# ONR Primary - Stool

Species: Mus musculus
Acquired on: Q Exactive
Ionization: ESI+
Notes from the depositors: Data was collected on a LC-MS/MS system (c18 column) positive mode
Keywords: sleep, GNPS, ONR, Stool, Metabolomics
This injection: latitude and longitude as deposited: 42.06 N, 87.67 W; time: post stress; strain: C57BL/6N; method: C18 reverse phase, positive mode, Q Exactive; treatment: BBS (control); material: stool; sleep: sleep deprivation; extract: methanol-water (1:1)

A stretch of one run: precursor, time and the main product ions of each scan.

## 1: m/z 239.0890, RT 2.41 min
239.0894:100.0
194.1181:8.1
193.1351:3.7
179.0708:4.3
138.0917:4.6
136.0768:3.8
133.1011:5.0
126.0552:3.6
124.0758:3.9
84.0812:8.1
82.0654:3.4
70.0655:4.6

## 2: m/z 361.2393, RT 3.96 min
361.2419:100.0
344.2249:10.7
344.1867:7.4
343.1860:10.2
324.2563:6.8
221.9303:7.4
221.9093:6.4
167.0699:6.3
145.1008:6.9
137.0966:8.4
133.1014:10.5
131.0887:6.2
130.0866:6.3
125.0963:7.1
121.1010:10.4
119.0852:12.6
113.9389:6.0
112.0048:5.0
109.1011:8.9
107.0854:9.4
105.0704:8.3
95.0856:14.9
93.0697:12.0
91.0541:9.5
84.0809:9.1
83.0857:11.8
81.0700:13.5
79.0544:9.4
72.9624:4.6
70.0654:6.6
69.0701:9.8
67.0545:14.4
55.0548:5.6

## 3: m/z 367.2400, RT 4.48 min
349.2000:60.7
305.2086:68.7
250.1435:49.6
184.9386:45.7
155.0853:44.8
145.1006:62.2
133.1011:71.7
125.0959:60.5
119.0855:43.0
109.1012:85.7
105.0696:70.1
97.1015:56.6
95.0852:98.0
95.0488:40.7
93.0698:72.7
84.0806:100.0
81.0698:72.9
69.0699:42.2
67.0544:52.7
55.0547:54.2

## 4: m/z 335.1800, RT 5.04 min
335.1827:100.0
317.2138:6.2
219.1404:5.4
162.1269:4.9
158.9914:4.6
145.8698:4.5
139.1127:6.4
123.0452:4.6
119.0853:6.3
95.0855:10.2
81.0701:5.0
79.0545:5.5
71.0859:4.4
55.0548:3.7

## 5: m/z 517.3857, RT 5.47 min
517.3929:100.0
373.6506:6.5
289.3539:5.8
214.1513:6.1
105.0700:7.6
102.0298:5.6
99.9615:6.5
97.0891:6.2
81.0700:10.2

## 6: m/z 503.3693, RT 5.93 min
503.3705:100.0
189.0869:5.4
184.9789:4.9
145.1009:5.2
139.9897:5.0
133.1018:7.5
109.1008:6.9
104.1070:12.0
95.0851:8.9
81.0699:9.7
81.0338:5.0
73.0299:4.4
69.0704:5.7
67.0544:9.3
60.9007:3.8

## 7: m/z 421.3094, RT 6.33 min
421.3069:100.0
375.3044:15.6
255.2099:8.4
233.1537:9.3
213.1628:16.0
203.1797:16.7
201.1635:28.3
199.1473:29.6
197.1334:9.6
189.1635:16.0
187.1474:44.0
185.1315:30.9
183.1165:23.1
177.1639:9.1
175.1477:30.0
173.1325:47.7
171.1168:25.1
169.1008:16.3
163.1481:19.6
161.1324:22.9
159.1168:28.0
157.1013:15.2
149.1324:18.3
147.1168:17.3
145.1010:41.8
135.1163:8.7
133.1009:18.8
131.0854:15.8
121.1009:35.8
119.0854:36.9
109.1010:27.0
107.0854:25.3
105.0695:9.4
95.0854:41.5
93.0698:15.0
81.0699:32.9

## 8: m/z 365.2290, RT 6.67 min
365.2297:100.0
160.1320:7.1
70.0653:52.5
67.0543:9.8

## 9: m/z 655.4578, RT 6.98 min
378.2095:4.0
356.1959:3.9
355.1928:47.3
338.1846:9.1
337.1818:100.0
336.1830:4.4
335.1659:16.5

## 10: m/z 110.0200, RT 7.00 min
96.0092:7.9
88.0040:4.3
87.0040:100.0
86.0063:3.0
77.9988:13.8
67.0545:6.6

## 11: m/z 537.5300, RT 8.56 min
413.3225:6.5
338.6687:6.2
299.3068:23.2
282.3048:7.2
282.2787:100.0
281.2951:32.6
225.9146:5.7
160.8226:4.8
95.0859:5.2
86.9879:4.8
83.9923:4.4
61.0397:4.2

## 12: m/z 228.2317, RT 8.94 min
228.2320:100.0
219.1883:8.2
120.8568:6.5

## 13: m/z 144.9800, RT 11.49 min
144.9827:3.7
121.9660:100.0
103.9555:10.3
62.9294:18.8

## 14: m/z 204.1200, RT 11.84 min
187.0978:4.1
163.0976:4.2
154.9900:7.8
131.9740:39.1
130.9768:4.0
122.0711:7.1
113.9635:100.0
112.9666:12.2
72.9371:6.9

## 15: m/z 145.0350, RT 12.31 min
122.0191:100.0
121.9660:32.4
104.0084:3.2
103.9554:3.1
102.9701:4.8
97.0076:8.2
84.9597:23.4
62.9293:5.5
